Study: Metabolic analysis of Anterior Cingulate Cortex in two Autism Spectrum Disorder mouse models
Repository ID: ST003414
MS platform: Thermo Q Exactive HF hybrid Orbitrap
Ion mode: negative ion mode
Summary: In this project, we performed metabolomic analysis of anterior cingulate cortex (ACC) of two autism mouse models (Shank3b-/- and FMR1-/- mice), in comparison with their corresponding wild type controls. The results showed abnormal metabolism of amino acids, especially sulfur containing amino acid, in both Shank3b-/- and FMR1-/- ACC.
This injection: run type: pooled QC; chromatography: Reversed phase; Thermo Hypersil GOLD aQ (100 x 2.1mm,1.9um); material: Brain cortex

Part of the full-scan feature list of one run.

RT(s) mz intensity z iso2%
31 202.904 4.6e5 - -
31 118.925 4.1e5 - -
31 130.018 3.3e5 - -
31 200.904 2.9e5 - -
31 203.905 2.7e5 - -
31 200.859 2.5e5 - -
31 132.013 1.7e5 - -
31 195.032 1.2e5 - -
31 154.015 8.8e4 - -
31 175.953 2.3e5 - -
31 179.015 2.0e5 - -
31 276.834 1.1e5 - -
32 113.927 1.1e6 - -
32 176.971 1.0e6 - -
32 218.959 8.2e5 - -
32 117.920 7.0e5 - -
32 210.932 5.9e5 - -
32 318.974 5.8e5 - -
32 303.962 5.7e5 - -
32 345.881 4.7e5 - -
32 441.856 4.7e5 - -
32 218.032 4.6e5 - -
32 219.028 4.4e5 - -
32 217.961 3.6e5 - -
32 201.958 3.4e5 - -
32 347.878 3.2e5 - -
32 131.945 2.7e5 - -
32 432.888 2.7e5 - -
32 237.951 2.7e5 - -
32 245.984 2.7e5 - -
32 133.924 2.5e5 - -
32 234.703 2.1e5 - -
32 259.999 2.0e5 - -
32 386.897 1.8e5 - -
32 302.964 1.8e5 - -
32 123.009 1.8e5 - -
32 149.025 1.7e5 - -
32 495.936 1.7e5 - -
32 124.004 1.6e5 - -
32 374.896 1.4e5 - -
